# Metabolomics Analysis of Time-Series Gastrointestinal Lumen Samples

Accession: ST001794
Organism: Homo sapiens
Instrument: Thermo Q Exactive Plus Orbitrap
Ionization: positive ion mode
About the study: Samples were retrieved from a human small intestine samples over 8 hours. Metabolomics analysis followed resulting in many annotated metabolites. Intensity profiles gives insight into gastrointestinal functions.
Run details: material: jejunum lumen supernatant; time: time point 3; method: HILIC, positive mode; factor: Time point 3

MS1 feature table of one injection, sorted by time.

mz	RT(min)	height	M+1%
394.296	3.63	3.4e5	22
60.045	3.64	7.5e5	-
220.118	3.64	2.0e6	11
242.100	3.64	3.0e5	-
60.045	3.67	7.4e5	-
135.102	3.67	6.7e5	-
198.177	3.67	2.4e5	-
61.040	3.68	9.2e5	-
382.296	3.68	8.1e5	25
607.351	3.68	5.9e5	-
403.362	3.69	1.7e6	29
356.280	3.69	1.4e6	24
370.296	3.69	1.1e6	23
88.112	3.70	8.8e5	-
77.039	3.70	1.6e6	8
141.001	3.71	2.7e6	-
214.102	3.71	1.0e6	9
74.097	3.72	1.9e6	-
277.159	3.74	2.8e5	13
465.333	3.75	8.7e5	-
214.030	3.75	4.3e5	-
214.033	3.76	6.4e5	-
88.112	3.77	8.7e5	-
392.280	3.77	4.6e5	28
74.097	3.78	1.7e6	-
60.045	3.79	8.5e5	3
114.092	3.79	4.1e5	-
92.037	3.79	2.3e5	-
214.102	3.80	7.3e5	-
103.131	3.80	4.2e5	-
342.265	3.80	8.4e5	18
139.051	3.83	3.9e5	-
74.097	3.83	1.7e6	-
214.030	3.86	4.4e5	-
368.280	3.87	7.7e5	26
88.112	3.87	8.4e5	-
124.087	3.87	4.5e5	-
358.296	3.89	2.5e6	22
382.296	3.89	5.8e5	31
245.187	3.90	3.1e5	-
88.112	3.90	8.0e5	-
357.284	3.91	2.9e5	-
375.330	3.92	1.8e6	24
112.074	3.92	4.7e5	-
479.349	3.92	3.8e5	28
371.300	3.92	2.4e5	-
895.606	3.92	9.4e5	58
470.289	3.93	1.7e6	30
92.037	3.93	4.1e5	-
112.077	3.93	2.9e5	-
163.133	3.94	1.1e6	-
251.139	3.94	3.1e5	-
74.097	3.94	1.7e6	-
88.112	3.94	8.2e5	-
214.109	3.94	2.4e5	-
77.039	3.95	1.5e6	-
74.097	4.01	1.5e6	-
102.128	4.01	1.3e6	-
484.364	4.04	7.3e5	32
344.280	4.04	5.8e5	-
214.033	4.04	5.7e5	-
74.097	4.05	1.6e6	-
60.045	4.06	9.5e5	3
135.102	4.07	7.3e5	-
79.021	4.07	3.1e5	-
214.148	4.08	6.4e5	-
358.271	4.08	4.4e5	-
88.112	4.09	8.3e5	-
214.145	4.09	3.8e5	-
392.280	4.11	5.2e5	-
60.045	4.13	7.9e5	-
88.112	4.14	8.8e5	-
431.385	4.14	7.0e5	-
214.150	4.16	4.5e5	-
74.097	4.17	1.7e6	-
88.112	4.17	1.0e6	-
101.079	4.17	6.4e5	-
214.032	4.17	5.9e5	12
198.177	4.18	2.5e5	-
108.081	4.20	3.3e5	-
214.147	4.22	6.2e5	-
345.145	4.22	4.3e5	-
392.244	4.23	3.5e5	-
347.186	4.23	3.2e5	-
342.265	4.24	2.0e6	23
92.037	4.25	3.9e5	-
88.112	4.27	1.1e6	-
123.100	4.28	8.6e5	-
412.307	4.28	6.4e5	-
214.036	4.28	4.9e5	-
60.045	4.30	8.2e5	-
392.280	4.30	6.4e5	23
314.233	4.30	5.4e5	22
585.272	4.30	2.8e5	-
214.032	4.31	6.2e5	-
61.040	4.32	6.3e5	-
331.166	4.34	4.1e5	-
214.150	4.34	4.3e5	14
214.145	4.35	5.2e5	-
102.128	4.36	1.5e6	-
88.112	4.36	1.2e6	-
163.133	4.37	1.1e6	-
406.187	4.37	5.6e5	24
214.029	4.38	3.6e5	-
390.265	4.38	2.6e5	30
316.249	4.39	1.3e6	19
340.249	4.39	7.3e5	29
214.151	4.41	3.4e5	-
214.071	4.42	2.8e5	-
168.123	4.42	3.3e5	-
214.109	4.42	2.4e5	-
144.983	4.43	1.4e6	-
170.097	4.43	3.6e5	-
135.102	4.45	6.7e5	6
230.141	4.45	3.4e5	-
80.134	4.47	6.6e5	-
530.372	4.47	3.6e5	12
77.039	4.49	1.8e6	7
214.035	4.49	6.7e5	-
506.292	4.49	6.3e5	30
484.310	4.49	2.6e6	25
529.368	4.49	1.1e6	-
302.233	4.50	1.4e6	21
599.288	4.50	7.5e5	37
80.134	4.50	6.9e5	-
597.272	4.50	2.8e5	57
245.093	4.52	1.2e6	17
170.060	4.53	5.9e5	16
92.037	4.53	2.7e5	-
74.097	4.53	1.6e6	-
301.119	4.53	6.1e5	-
86.060	4.53	2.4e5	-
284.117	4.54	1.2e6	-
473.308	4.54	4.6e5	-
138.092	4.54	2.8e5	-
285.124	4.57	2.5e6	18
283.109	4.57	5.2e5	-
356.125	4.57	2.7e5	-
338.233	4.57	1.6e6	20
472.304	4.57	1.3e6	-
734.439	4.57	4.2e5	60
899.637	4.57	3.1e5	-
214.033	4.59	7.2e5	14
108.076	4.59	3.7e5	-
214.151	4.59	3.5e5	-
102.128	4.60	1.8e6	-
88.112	4.60	1.1e6	-
508.376	4.60	2.5e5	-
214.100	4.62	9.3e5	13
484.364	4.62	8.9e5	34
214.148	4.62	6.2e5	-
539.407	4.62	4.6e5	32
494.349	4.63	1.2e6	27
214.102	4.63	1.2e6	10
214.074	4.63	5.3e5	-
387.215	4.63	5.3e5	20
214.145	4.63	5.2e5	-
484.310	4.64	2.3e6	31
529.368	4.64	1.1e6	28
450.323	4.64	4.0e5	31
496.311	4.64	3.1e5	30
74.097	4.64	1.6e6	-
384.275	4.64	6.3e5	24
506.292	4.64	4.2e5	34
512.396	4.64	2.6e5	-
123.100	4.65	1.0e6	4
300.218	4.65	7.5e5	-
356.244	4.65	6.7e5	21
69.045	4.68	1.1e6	-
88.112	4.69	1.1e6	-
123.100	4.69	1.0e6	-
336.218	4.69	2.3e5	17
102.128	4.70	2.0e6	-
144.983	4.70	2.0e6	-
69.045	4.70	1.7e6	-
313.155	4.70	8.9e5	18
287.140	4.70	2.5e5	-
312.218	4.72	1.7e6	17
124.087	4.72	4.3e5	-
61.040	4.75	6.5e5	-
137.071	4.75	4.3e5	-
130.159	4.75	2.5e5	-
102.128	4.75	2.0e6	-
146.981	4.75	9.4e5	-
111.092	4.75	3.1e5	-
550.342	4.75	2.6e5	-
288.218	4.76	1.3e6	17
84.064	4.77	3.4e5	-
118.087	4.77	3.3e5	-
60.045	4.78	9.9e5	-
214.031	4.78	5.9e5	-
135.102	4.78	5.5e5	-
116.144	4.78	3.4e5	-
105.045	4.78	2.5e5	-
247.167	4.79	3.3e5	-
599.287	4.80	3.1e5	27
72.081	4.80	2.3e5	-
144.983	4.81	2.3e6	-
146.981	4.81	9.9e5	7
214.146	4.81	6.2e5	-
92.037	4.81	2.6e5	-
88.112	4.81	1.4e6	-
214.034	4.81	6.8e5	-
444.312	4.81	6.3e5	29
655.278	4.81	4.1e5	56
493.365	4.81	2.6e5	-
103.956	4.81	2.5e5	-
102.128	4.82	2.0e6	-
347.125	4.82	7.6e5	18
274.275	4.82	5.0e5	21
136.062	4.82	4.6e5	-
257.114	4.83	5.1e5	-
214.144	4.83	3.2e5	-
60.064	4.83	2.7e5	-
286.275	4.84	5.8e5	-
497.386	4.84	4.6e5	-
314.159	4.84	4.2e5	-
75.100	4.84	2.3e5	-
472.304	4.85	2.6e6	29
488.278	4.85	3.5e5	-
105.070	4.86	1.6e6	-
107.086	4.88	1.0e6	-
81.070	4.88	6.0e5	-
161.133	4.88	6.0e5	-
157.102	4.88	4.6e5	-
149.133	4.88	4.4e5	-
451.150	4.88	2.7e5	-
119.086	4.89	1.7e6	-
131.086	4.89	1.0e6	-
108.329	4.89	1.0e6	-
129.070	4.89	8.3e5	-
95.086	4.89	6.4e5	-
177.128	4.89	5.2e5	-
103.054	4.89	4.1e5	-
493.364	4.89	2.8e5	-
117.086	4.89	2.7e5	-
103.575	4.90	2.2e6	-
108.326	4.90	1.4e6	-
115.054	4.90	1.4e6	-
128.062	4.90	1.4e6	-
494.360	4.90	1.3e6	23
321.258	4.90	8.1e5	-
79.054	4.90	7.9e5	-
506.331	4.90	7.8e5	-
159.117	4.90	7.5e5	-
304.176	4.90	7.2e5	-
103.826	4.90	6.3e5	-
141.070	4.90	6.2e5	-
99.958	4.90	2.5e5	-
158.082	4.90	2.4e5	-
339.269	4.91	2.6e6	31
201.164	4.91	1.1e6	-
93.070	4.91	1.1e6	-
133.101	4.91	9.6e5	-
116.835	4.91	9.6e5	-
103.824	4.91	9.0e5	-
450.380	4.91	8.0e5	-
121.101	4.91	6.2e5	-
175.149	4.91	6.0e5	-
356.244	4.91	5.3e5	-
142.078	4.91	2.9e5	-
215.180	4.91	2.9e5	-
163.112	4.91	2.5e5	-
105.789	4.91	2.5e5	-
135.117	4.91	2.4e5	-
313.155	4.91	2.3e6	-
77.039	4.91	2.2e6	-
145.101	4.91	1.1e6	-
147.117	4.91	8.0e5	-
116.837	4.91	6.9e5	-
450.507	4.91	6.7e5	-
881.626	4.91	6.3e5	-
433.148	4.91	4.4e5	72
110.295	4.91	2.7e5	-
110.293	4.91	2.4e5	-
433.476	4.91	2.3e5	-
214.102	4.92	1.1e6	-
216.095	4.92	6.5e5	-
214.031	4.93	5.9e5	-
116.144	4.95	2.5e5	-
506.331	4.96	6.2e5	-
151.097	4.96	3.9e5	-
481.365	4.96	3.3e5	-
430.296	4.96	1.8e6	32
454.333	4.96	3.8e5	-
412.286	4.96	3.7e5	-
451.156	4.98	5.5e5	-
113.080	4.98	2.9e5	-
112.832	4.99	1.4e6	-
117.070	4.99	1.1e6	-
129.070	4.99	1.1e6	-
142.078	4.99	7.7e5	-
143.086	4.99	7.4e5	-
321.259	4.99	6.2e5	-
451.498	4.99	5.8e5	-
141.070	4.99	5.7e5	-
183.117	4.99	2.4e5	-
112.829	5.00	2.0e6	-
159.117	5.00	8.4e5	-
451.506	5.00	4.9e5	-
155.086	5.00	4.5e5	-
452.974	5.00	3.3e5	-
447.694	5.00	2.9e5	-
215.180	5.00	2.4e5	-
171.117	5.00	2.3e5	-
211.149	5.00	2.3e5	-
214.033	5.01	6.3e5	-
79.054	5.01	6.3e5	-
71.550	5.01	2.3e5	-
169.102	5.02	4.5e5	-
101.079	5.03	6.1e5	-
88.112	5.05	1.2e6	-
613.361	5.05	6.7e5	30
301.119	5.05	3.6e5	-
497.387	5.05	4.2e5	-
384.221	5.05	2.8e5	-
488.278	5.05	2.6e5	-
102.128	5.06	2.3e6	-
95.049	5.06	6.4e5	-
226.181	5.06	5.2e5	-
214.071	5.06	3.1e5	-
259.148	5.06	2.5e5	-
314.159	5.07	3.7e5	-
138.092	5.07	2.8e5	-
480.333	5.08	4.3e5	-
125.108	5.08	2.5e5	-
310.202	5.08	1.9e6	21
134.081	5.08	1.4e6	-
74.097	5.08	1.4e6	-
123.100	5.09	6.5e5	-
195.123	5.09	5.7e5	-
170.097	5.09	3.1e5	-
214.109	5.09	2.8e5	-
62.596	5.09	2.3e5	-
115.063	5.10	2.2e6	-
135.102	5.10	7.1e5	-
116.079	5.10	3.7e5	-
361.140	5.10	3.2e5	-
289.048	5.10	3.0e5	-
172.120	5.11	7.4e5	-
175.139	5.11	7.3e5	-
231.142	5.11	3.6e5	-
228.123	5.11	2.9e5	-
136.049	5.11	2.7e5	-
118.082	5.11	1.9e6	-
292.066	5.11	4.2e5	-
119.090	5.11	3.3e5	-
139.067	5.11	3.2e5	-
102.128	5.12	2.6e6	-
117.091	5.12	3.8e5	-
498.344	5.12	2.5e5	-
126.066	5.13	1.1e6	-
117.063	5.13	8.1e5	-
117.109	5.13	6.4e5	-
386.291	5.13	5.6e5	34
114.090	5.13	5.0e5	-
60.045	5.14	1.4e6	-
72.081	5.14	2.6e5	-
550.342	5.15	3.1e5	25
313.155	5.15	1.9e6	-
624.442	5.15	6.8e5	41
621.424	5.15	6.4e5	44
330.228	5.16	1.6e6	20
343.296	5.16	3.3e5	-
301.119	5.16	3.1e5	-
260.186	5.17	1.4e6	16
61.040	5.17	4.7e5	-
92.037	5.17	3.0e5	-
490.354	5.18	1.9e6	37
454.333	5.18	6.5e5	33
512.269	5.18	5.6e5	30
530.346	5.18	3.9e5	31
284.186	5.18	3.7e5	-
302.151	5.18	2.3e5	-
566.420	5.19	6.5e5	34
384.275	5.19	3.5e5	28
203.139	5.19	2.6e5	-
216.095	5.19	7.6e5	-
214.034	5.19	6.6e5	8
151.097	5.19	5.3e5	-
400.270	5.19	4.0e5	-
84.064	5.19	3.5e5	-
124.076	5.19	2.6e5	-
515.316	5.20	1.4e6	27
84.081	5.20	1.1e6	9
338.343	5.20	7.7e5	-
551.407	5.20	6.6e5	42
506.348	5.20	5.8e5	31
316.224	5.20	5.7e5	10
214.145	5.20	5.4e5	-
523.375	5.20	5.3e5	23
171.150	5.20	3.4e5	-
214.071	5.20	2.6e5	-
488.338	5.20	2.3e5	-
102.128	5.21	2.5e6	-
543.348	5.21	7.1e5	29
524.359	5.21	2.8e5	-
84.081	5.23	1.3e6	8
699.286	5.23	5.8e5	49
437.313	5.23	4.3e5	25
